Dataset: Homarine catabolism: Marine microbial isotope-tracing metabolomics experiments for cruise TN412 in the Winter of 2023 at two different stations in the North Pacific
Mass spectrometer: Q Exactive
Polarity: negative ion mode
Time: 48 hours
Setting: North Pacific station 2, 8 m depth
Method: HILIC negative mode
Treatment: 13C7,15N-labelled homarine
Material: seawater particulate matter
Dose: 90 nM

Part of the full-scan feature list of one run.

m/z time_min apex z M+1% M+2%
85.040 5.28 5.6e4 - - -
218.105 5.28 5.5e4 - - -
97.003 5.28 5.1e4 - - -
131.060 5.28 4.9e4 - - -
119.043 5.28 4.3e4 - - -
66.009 5.30 4.8e5 - - -
124.051 5.30 3.8e5 - - -
95.024 5.30 3.7e5 - - -
122.035 5.30 3.7e5 - - -
175.062 5.30 2.6e5 - - -
97.040 5.30 2.5e5 - - -
67.029 5.30 2.3e5 - - -
94.029 5.30 1.7e5 - - -
84.044 5.30 1.5e5 - - -
160.062 5.30 1.4e5 - - -
200.094 5.30 1.4e5 - - -
84.019 5.30 1.2e5 - - -
158.047 5.30 1.1e5 - - -
201.078 5.30 9.3e4 - - -
119.035 5.30 7.7e4 - - -
150.030 5.30 7.2e4 - - -
107.060 5.30 5.1e4 - - -
152.082 5.30 5.1e4 - - -
151.039 5.30 4.6e4 - - -
192.089 5.30 4.5e4 - - -
93.000 5.32 2.9e5 - - -
74.990 5.32 6.3e4 - - -
176.094 5.36 5.5e4 - - -
114.935 5.38 4.5e4 - - -
211.912 5.39 6.2e4 - - -
212.132 5.39 4.5e4 - - -
61.017 5.41 3.8e5 - - -
189.078 5.41 2.1e5 - - -
166.062 5.41 7.6e4 - - -
158.035 5.41 6.0e4 - - -
149.054 5.41 4.8e4 - - -
311.169 5.41 4.5e4 - - -
223.074 5.41 4.5e4 - - -
179.093 5.41 4.4e4 - - -
117.020 5.42 1.0e5 - - -
143.035 5.42 8.0e4 - - -
187.081 5.42 6.2e4 - - -
93.028 5.42 5.5e4 - - -
122.054 5.42 5.5e4 - - -
377.983 5.42 5.5e4 - - -
212.236 5.42 4.5e4 - - -
123.019 5.42 4.4e4 - - -
94.004 5.45 7.7e4 - - -
193.073 5.45 6.6e4 - - -
72.992 5.45 5.9e4 - - -
139.062 5.45 4.7e4 - - -
114.935 5.45 4.6e4 - - -
128.034 5.45 4.5e4 - - -
140.046 5.47 7.8e4 - - -
146.046 5.47 4.9e4 - - -
216.089 5.48 1.2e5 - - -
207.066 5.50 9.2e4 - - -
115.050 5.51 4.9e4 - - -
101.023 5.51 4.4e4 - - -
61.037 5.51 4.3e4 - - -
473.283 5.51 4.3e4 - - -
239.140 5.53 6.2e4 - - -
337.906 5.53 5.0e4 - - -
148.112 5.53 4.5e4 - - -
212.018 5.57 4.8e4 - - -
61.017 5.59 2.1e5 - - -
112.985 5.59 5.4e4 - - -
172.070 5.62 6.7e4 - - -
143.035 5.62 6.6e4 - - -
129.045 5.62 4.9e4 - - -
241.084 5.62 4.8e4 - - -
110.024 5.62 4.6e4 - - -
255.100 5.62 4.3e4 - - -
188.905 5.65 5.3e4 - - -
117.020 5.67 6.7e4 - - -
66.009 5.68 3.5e5 - - -
76.987 5.68 1.4e5 - - -
140.046 5.68 5.3e4 - - -
101.980 5.73 7.6e4 - - -
145.970 5.74 5.8e4 - - -
164.046 5.76 5.6e4 - - -
137.046 5.76 5.2e4 - - -
211.912 5.79 5.2e4 - - -
178.062 5.80 4.5e4 - - -
151.039 5.82 6.3e4 - - -
93.045 5.82 4.8e4 - - -
149.082 5.83 4.2e4 - - -
96.976 5.85 9.2e4 - - -
61.036 5.85 8.2e4 - - -
213.074 5.87 1.5e5 - - -
313.910 5.87 1.0e5 - - -
207.945 5.87 6.7e4 - - -
145.983 5.88 1.5e5 - - -
227.105 5.88 7.5e4 - - -
273.917 5.90 1.0e5 - - -
419.874 5.90 6.4e4 - - -
215.010 5.90 4.7e4 - - -
61.001 5.91 2.5e5 - - -
61.961 5.91 1.5e5 - - -
62.012 5.91 1.1e5 - - -
61.978 5.91 1.1e5 - - -
379.882 5.91 8.1e4 - - -
61.027 5.91 7.4e4 - - -
485.846 5.91 6.7e4 - - -
62.984 5.93 2.1e5 - - -
272.019 5.93 5.2e4 - - -
112.039 5.93 4.7e4 - - -
61.978 5.94 9.0e4 - - -
123.819 5.96 4.5e4 - - -
154.087 5.97 6.2e4 - - -
149.054 5.97 4.3e4 - - -
61.001 5.99 4.0e5 - - -
214.080 5.99 1.4e5 - - -
166.062 5.99 7.6e4 - - -
112.984 5.99 4.3e4 - - -
114.935 6.02 6.0e4 - - -
61.017 6.03 2.8e5 - - -
473.283 6.05 4.5e4 - - -
91.039 6.08 9.1e4 - - -
718.763 6.08 5.3e4 - - -
347.886 6.09 1.3e5 - - -
152.038 6.09 7.7e4 - - -
367.882 6.11 8.6e4 - - -
213.089 6.11 8.3e4 - - -
199.073 6.11 6.8e4 - - -
137.071 6.11 5.9e4 - - -
237.089 6.12 5.9e4 - - -
89.023 6.14 7.2e4 - - -
211.074 6.15 5.8e4 - - -
272.922 6.18 4.2e4 - - -
293.176 6.23 6.1e4 - - -
281.997 6.23 4.5e4 - - -
91.039 6.24 1.7e5 - - -
330.011 6.24 8.6e4 - - -
99.067 6.24 7.1e4 - - -
204.089 6.26 8.6e4 - - -
117.020 6.26 6.5e4 - - -
72.016 6.26 6.2e4 - - -
149.082 6.26 6.2e4 - - -
184.007 6.26 4.7e4 - - -
61.017 6.27 3.6e5 - - -
144.056 6.27 2.3e5 - - -
93.008 6.27 1.8e5 - - -
115.075 6.27 1.6e5 - - -
133.040 6.27 1.3e5 - - -
173.046 6.27 1.0e5 - - -
176.082 6.27 9.5e4 - - -
210.078 6.27 9.4e4 - - -
188.094 6.27 8.4e4 - - -
121.059 6.27 8.1e4 - - -
142.040 6.27 8.0e4 - - -
123.019 6.27 7.3e4 - - -
201.089 6.27 6.2e4 - - -
72.992 6.27 5.9e4 - - -
193.073 6.27 4.7e4 - - -
147.056 6.27 4.7e4 - - -
159.030 6.27 4.5e4 - - -
172.070 6.27 4.5e4 - - -
76.987 6.29 2.1e5 - - -
160.062 6.29 1.3e5 - - -
213.089 6.29 1.2e5 - - -
165.077 6.29 1.1e5 - - -
137.035 6.29 1.0e5 - - -
93.045 6.29 7.5e4 - - -
117.045 6.29 7.0e4 - - -
76.003 6.29 6.6e4 - - -
66.009 6.31 4.8e5 - - -
150.066 6.31 4.6e5 1 8 -
111.055 6.31 4.5e5 - - -
110.035 6.31 4.4e5 - - -
122.035 6.31 4.4e5 - - -
159.067 6.31 3.9e5 1 11 -
124.051 6.31 3.8e5 - - -
95.024 6.31 3.7e5 - - -
65.997 6.31 3.4e5 - - -
86.024 6.31 3.4e5 - - -
138.066 6.31 3.2e5 - - -
96.056 6.31 2.9e5 - - -
146.071 6.31 2.4e5 - - -
135.067 6.31 2.2e5 - - -
97.040 6.31 2.1e5 - - -
121.040 6.31 2.1e5 - - -
149.046 6.31 2.1e5 - - -
108.019 6.31 2.1e5 - - -
172.062 6.31 2.1e5 - - -
67.029 6.31 2.0e5 - - -
99.019 6.31 1.7e5 - - -
190.073 6.31 1.6e5 - - -
202.073 6.31 1.5e5 - - -
135.055 6.31 1.5e5 - - -
187.062 6.31 1.3e5 - - -
185.083 6.31 1.2e5 - - -
183.067 6.31 1.2e5 - - -
164.082 6.31 1.2e5 - - -
79.029 6.31 1.1e5 - - -
94.029 6.31 1.0e5 - - -
98.035 6.31 1.0e5 - - -
84.019 6.31 1.0e5 - - -
135.030 6.31 1.0e5 - - -
123.067 6.31 1.0e5 - - -
